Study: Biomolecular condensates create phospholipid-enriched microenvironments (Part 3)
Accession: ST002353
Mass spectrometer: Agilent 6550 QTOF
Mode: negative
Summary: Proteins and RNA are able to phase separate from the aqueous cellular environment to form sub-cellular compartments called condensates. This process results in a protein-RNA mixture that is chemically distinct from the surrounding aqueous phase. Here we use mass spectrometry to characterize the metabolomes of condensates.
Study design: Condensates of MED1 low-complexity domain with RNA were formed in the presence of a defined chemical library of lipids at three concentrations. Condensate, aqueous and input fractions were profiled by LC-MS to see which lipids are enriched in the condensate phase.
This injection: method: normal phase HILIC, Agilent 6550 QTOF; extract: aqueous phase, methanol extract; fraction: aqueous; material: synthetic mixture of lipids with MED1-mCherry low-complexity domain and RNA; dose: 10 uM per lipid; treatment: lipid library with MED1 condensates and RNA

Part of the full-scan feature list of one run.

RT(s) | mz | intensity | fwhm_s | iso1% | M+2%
1452 | 387.024 | 1.6e4 | 28 | - | -
1454 | 261.074 | 1.6e4 | 18 | - | -
1462 | 123.012 | 1.7e4 | 52 | - | -
1469 | 262.068 | 2.6e4 | 102 | - | -
1472 | 116.928 | 1.5e4 | 7 | - | -
1473 | 289.259 | 1.7e4 | 8 | - | -
1475 | 294.091 | 2.5e4 | 81 | - | -
1476 | 137.992 | 1.8e4 | 94 | - | -
1477 | 247.094 | 3.6e4 | 98 | - | -
1477 | 265.144 | 1.5e4 | 13 | - | -
1485 | 289.267 | 1.6e4 | 6 | - | -
1486 | 373.008 | 1.7e4 | 87 | - | -
1492 | 226.990 | 1.6e4 | 116 | - | -
1498 | 233.081 | 2.0e4 | 30 | - | -
1500 | 391.008 | 1.4e4 | 41 | - | -
1501 | 200.989 | 1.4e4 | 13 | - | -
1502 | 152.007 | 2.0e4 | 101 | - | -
1506 | 167.019 | 1.8e4 | 57 | - | -
1509 | 357.028 | 1.3e4 | 30 | - | -
1513 | 335.047 | 2.8e4 | 97 | - | -
1513 | 308.107 | 1.2e4 | 23 | - | -
1515 | 349.063 | 2.0e4 | 62 | - | -
1515 | 270.994 | 1.2e4 | 27 | - | -
1519 | 261.108 | 9.1e3 | 18 | - | -
1523 | 300.985 | 8.7e3 | 21 | - | -
1526 | 192.020 | 7.6e3 | 8 | - | -
1527 | 178.004 | 1.7e4 | 35 | - | -
1527 | 663.134 | 7.4e3 | 11 | - | -
1528 | 405.024 | 2.6e4 | 69 | - | -
1528 | 182.965 | 7.3e3 | 14 | - | -
1530 | 164.985 | 3.6e4 | 67 | - | -
1530 | 163.988 | 2.0e4 | 47 | - | -
1531 | 130.994 | 9.6e3 | 14 | - | -
1531 | 641.153 | 8.0e3 | 14 | - | -
1531 | 406.026 | 7.5e3 | 13 | - | -
1531 | 254.995 | 6.0e3 | 19 | - | -
1531 | 343.003 | 5.8e3 | 14 | - | -
1531 | 685.116 | 5.6e3 | 5 | - | -
1532 | 269.999 | 5.0e3 | 9 | - | -
1532 | 311.970 | 4.8e3 | 7 | - | -
1533 | 179.000 | 3.7e4 | 61 | 11 | -
1533 | 208.992 | 2.6e4 | 29 | - | -
1533 | 88.988 | 6.4e3 | 7 | - | -
1533 | 76.970 | 4.3e3 | 5 | - | -
1534 | 619.171 | 6.3e3 | 22 | - | -
1534 | 161.021 | 6.1e3 | 20 | - | -
1534 | 627.137 | 5.8e3 | 13 | - | -
1534 | 298.008 | 4.9e3 | 10 | - | -
1534 | 370.991 | 4.6e3 | 7 | - | -
1534 | 405.158 | 4.5e3 | 13 | - | -
1535 | 160.936 | 3.5e4 | 43 | - | -
1535 | 296.009 | 2.4e4 | 21 | - | -
1535 | 340.009 | 1.3e4 | 15 | - | -
1535 | 339.017 | 7.6e3 | 17 | - | -
1535 | 206.999 | 6.8e3 | 19 | - | -
1535 | 143.022 | 6.6e3 | 24 | - | -
1535 | 367.176 | 6.3e3 | 9 | - | -
1535 | 326.029 | 5.2e3 | 17 | - | -
1535 | 314.007 | 4.2e3 | 10 | - | -
1536 | 252.998 | 2.3e4 | 23 | - | -
1536 | 605.155 | 5.8e3 | 19 | - | -
1536 | 679.108 | 5.7e3 | 11 | - | -
1536 | 299.005 | 3.7e3 | 9 | - | -
1537 | 295.012 | 1.3e4 | 23 | - | -
1537 | 145.050 | 7.9e3 | 8 | - | -
1537 | 145.037 | 7.7e3 | 11 | - | -
1537 | 325.985 | 6.3e3 | 13 | - | -
1537 | 352.034 | 4.4e3 | 9 | - | -
1537 | 387.015 | 4.4e3 | 6 | - | -
1537 | 701.090 | 4.0e3 | 5 | - | -
1537 | 322.006 | 3.8e3 | 8 | - | -
1538 | 297.006 | 2.2e4 | 22 | - | -
1538 | 309.027 | 2.0e4 | 20 | - | -
1538 | 355.027 | 1.1e4 | 20 | - | -
1538 | 210.989 | 7.7e3 | 17 | - | -
1538 | 308.035 | 6.6e3 | 15 | - | -
1538 | 463.181 | 6.2e3 | 16 | - | -
1538 | 204.943 | 5.0e3 | 17 | - | -
1538 | 161.936 | 4.7e3 | 11 | - | -
1538 | 294.016 | 4.6e3 | 11 | - | -
1538 | 321.003 | 4.4e3 | 15 | - | -
1539 | 310.024 | 4.2e4 | 18 | - | -
1539 | 311.021 | 3.4e4 | 19 | 18 | -
1539 | 252.003 | 2.0e4 | 23 | - | -
1539 | 354.031 | 1.4e4 | 22 | - | -
1539 | 127.002 | 9.3e3 | 35 | - | -
1539 | 251.007 | 9.3e3 | 18 | - | -
1539 | 225.003 | 8.6e3 | 29 | - | -
1539 | 118.035 | 6.3e3 | 22 | - | -
1539 | 356.171 | 5.5e3 | 21 | - | -
1539 | 75.009 | 5.1e3 | 17 | - | -
1539 | 417.072 | 4.9e3 | 13 | - | -
1539 | 426.983 | 4.1e3 | 10 | - | -
1539 | 337.016 | 3.9e3 | 14 | - | -
1539 | 665.092 | 3.8e3 | 7 | - | -
1539 | 455.007 | 3.4e3 | 7 | - | -
1540 | 224.008 | 7.0e3 | 20 | - | -
1540 | 269.009 | 6.5e3 | 11 | - | -
1541 | 267.014 | 4.1e4 | 20 | - | -
1541 | 266.017 | 3.4e4 | 17 | - | -
